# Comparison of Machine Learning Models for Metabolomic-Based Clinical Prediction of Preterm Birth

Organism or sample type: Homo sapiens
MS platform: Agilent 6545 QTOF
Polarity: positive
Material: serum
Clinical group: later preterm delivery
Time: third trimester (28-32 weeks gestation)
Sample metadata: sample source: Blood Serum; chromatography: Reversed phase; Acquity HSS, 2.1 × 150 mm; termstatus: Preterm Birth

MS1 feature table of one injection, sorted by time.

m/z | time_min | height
221.116 | 8.38 | 6.4e2
386.252 | 8.38 | 3.5e3
255.156 | 8.38 | 2.3e3
224.604 | 8.38 | 1.7e3
279.192 | 8.38 | 1.2e3
341.120 | 8.38 | 1.2e3
407.201 | 8.38 | 1.1e3
453.180 | 8.38 | 8.6e2
333.166 | 8.39 | 1.8e3
637.409 | 8.39 | 1.0e3
407.182 | 8.39 | 8.3e2
452.187 | 8.39 | 7.3e2
251.162 | 8.39 | 1.2e3
414.299 | 8.40 | 2.0e3
432.309 | 8.40 | 1.4e3
339.153 | 8.40 | 5.7e2
593.385 | 8.40 | 1.7e3
315.135 | 8.40 | 1.2e3
244.637 | 8.40 | 8.5e2
265.149 | 8.40 | 7.7e2
531.218 | 8.41 | 2.1e3
476.294 | 8.41 | 8.8e2
181.038 | 8.41 | 8.3e2
463.231 | 8.41 | 8.3e2
340.023 | 8.41 | 6.9e2
169.086 | 8.41 | 6.0e2
307.048 | 8.42 | 4.0e3
242.069 | 8.42 | 2.7e3
275.161 | 8.42 | 2.0e3
137.523 | 8.42 | 1.6e3
172.052 | 8.42 | 1.5e3
114.502 | 8.42 | 1.3e3
121.029 | 8.42 | 8.7e2
269.171 | 8.42 | 3.1e3
93.989 | 8.42 | 1.3e3
324.038 | 8.42 | 1.2e3
299.182 | 8.43 | 4.0e3
550.362 | 8.43 | 7.0e2
267.135 | 8.43 | 6.0e2
174.559 | 8.44 | 7.2e2
251.127 | 8.44 | 2.2e3
275.088 | 8.44 | 5.7e2
379.207 | 8.44 | 5.7e2
549.359 | 8.45 | 2.4e3
209.117 | 8.45 | 1.3e3
152.565 | 8.45 | 6.0e2
417.247 | 8.46 | 6.1e2
313.176 | 8.46 | 5.9e2
437.192 | 8.47 | 3.0e3
228.101 | 8.47 | 7.5e2
173.078 | 8.47 | 6.3e2
505.333 | 8.47 | 3.8e3
454.281 | 8.47 | 8.2e2
198.589 | 8.47 | 6.0e2
319.150 | 8.50 | 2.0e3
128.951 | 8.50 | 1.5e3
337.161 | 8.50 | 1.3e3
272.294 | 8.50 | 9.0e2
96.960 | 8.50 | 8.3e2
142.976 | 8.51 | 1.4e3
171.138 | 8.51 | 6.6e2
153.127 | 8.52 | 6.2e2
231.135 | 8.53 | 1.8e3
331.150 | 8.53 | 8.4e2
367.208 | 8.53 | 6.8e2
193.120 | 8.53 | 5.7e2
209.153 | 8.53 | 3.1e3
233.609 | 8.53 | 7.9e2
253.119 | 8.53 | 7.0e2
317.171 | 8.53 | 5.9e2
461.307 | 8.54 | 4.2e3
369.226 | 8.54 | 2.8e3
213.096 | 8.54 | 1.3e3
121.088 | 8.54 | 3.6e3
306.204 | 8.54 | 1.0e3
332.314 | 8.54 | 9.0e2
330.298 | 8.55 | 1.3e3
241.119 | 8.55 | 7.5e2
335.218 | 8.55 | 7.5e2
106.065 | 8.55 | 6.9e2
122.096 | 8.55 | 3.0e3
297.176 | 8.55 | 1.5e3
462.310 | 8.55 | 9.1e2
303.155 | 8.56 | 8.7e2
305.171 | 8.56 | 7.9e2
305.208 | 8.56 | 7.1e2
269.208 | 8.56 | 7.9e2
331.223 | 8.57 | 6.3e2
321.166 | 8.58 | 1.8e3
415.209 | 8.59 | 7.5e2
615.380 | 8.59 | 6.0e2
186.185 | 8.59 | 3.3e3
347.247 | 8.60 | 2.8e3
491.298 | 8.60 | 6.7e2
355.210 | 8.60 | 6.6e2
323.145 | 8.61 | 2.2e3
207.135 | 8.61 | 1.0e3
315.156 | 8.61 | 1.0e3
405.187 | 8.61 | 8.0e2
347.182 | 8.62 | 2.8e3
308.125 | 8.62 | 1.1e3
348.250 | 8.62 | 7.5e2
355.148 | 8.62 | 7.2e2
195.583 | 8.63 | 1.8e3
277.140 | 8.63 | 1.8e3
379.208 | 8.63 | 6.0e2
252.122 | 8.65 | 2.2e3
272.294 | 8.65 | 1.0e3
332.315 | 8.65 | 1.0e3
98.984 | 8.65 | 7.8e2
469.286 | 8.65 | 7.3e2
571.354 | 8.65 | 6.8e2
317.135 | 8.65 | 1.8e3
261.145 | 8.65 | 1.2e3
523.300 | 8.65 | 1.0e3
135.080 | 8.65 | 9.5e2
165.573 | 8.65 | 8.8e2
365.192 | 8.65 | 6.3e2
251.163 | 8.66 | 2.5e3
329.004 | 8.66 | 1.1e3
313.125 | 8.66 | 9.2e2
119.086 | 8.66 | 6.3e2
348.989 | 8.66 | 3.6e3
289.177 | 8.66 | 2.0e3
327.007 | 8.66 | 1.0e3
325.197 | 8.66 | 9.9e2
352.983 | 8.66 | 9.8e2
373.255 | 8.67 | 4.1e3
339.213 | 8.67 | 8.6e2
212.200 | 8.67 | 7.6e2
417.223 | 8.67 | 7.1e2
255.194 | 8.67 | 5.8e2
269.171 | 8.68 | 2.5e3
258.279 | 8.68 | 1.9e3
447.273 | 8.69 | 1.1e3
407.202 | 8.69 | 9.8e2
374.258 | 8.69 | 7.7e2
345.202 | 8.69 | 2.5e3
359.145 | 8.69 | 7.4e2
425.762 | 8.69 | 6.1e2
289.200 | 8.70 | 1.2e3
316.187 | 8.70 | 6.3e2
341.171 | 8.71 | 1.6e3
517.275 | 8.71 | 8.5e2
425.260 | 8.72 | 1.1e3
265.140 | 8.72 | 1.9e3
330.299 | 8.73 | 2.7e3
293.135 | 8.73 | 9.2e2
549.343 | 8.74 | 7.1e2
363.176 | 8.74 | 1.8e3
324.216 | 8.74 | 7.5e2
195.583 | 8.75 | 1.6e3
403.247 | 8.75 | 1.6e3
179.106 | 8.75 | 6.6e2
235.166 | 8.75 | 2.1e3
188.070 | 8.76 | 1.2e3
527.328 | 8.76 | 6.7e2
132.080 | 8.76 | 6.2e2
381.234 | 8.77 | 1.1e3
237.146 | 8.77 | 9.4e2
739.479 | 8.79 | 7.4e2
505.316 | 8.79 | 6.5e2
186.956 | 8.80 | 1.1e3
167.078 | 8.80 | 6.2e2
386.252 | 8.81 | 1.1e3
369.225 | 8.81 | 1.0e3
295.152 | 8.81 | 9.5e2
407.181 | 8.81 | 9.4e2
313.164 | 8.81 | 9.0e2
351.215 | 8.81 | 1.1e3
224.603 | 8.81 | 7.2e2
195.137 | 8.81 | 6.9e2
490.289 | 8.81 | 6.1e2
468.307 | 8.82 | 1.4e3
431.261 | 8.82 | 9.8e2
143.072 | 8.83 | 6.2e2
163.586 | 8.84 | 1.9e3
279.155 | 8.84 | 1.4e3
331.141 | 8.84 | 1.0e3
235.109 | 8.84 | 6.7e2
412.319 | 8.84 | 2.8e3
777.392 | 8.84 | 2.2e3
823.377 | 8.85 | 6.6e2
339.213 | 8.85 | 3.7e3
172.169 | 8.85 | 2.2e3
233.587 | 8.85 | 2.1e3
254.100 | 8.85 | 1.4e3
432.250 | 8.85 | 7.0e2
160.562 | 8.86 | 2.4e3
695.453 | 8.86 | 1.5e3
795.359 | 8.86 | 1.2e3
181.075 | 8.86 | 1.2e3
335.145 | 8.86 | 8.5e2
404.218 | 8.86 | 7.5e2
234.148 | 8.87 | 1.9e3
651.427 | 8.90 | 2.4e3
449.213 | 8.91 | 1.7e3
281.173 | 8.91 | 1.0e3
296.161 | 8.91 | 7.1e2
319.187 | 8.92 | 1.9e3
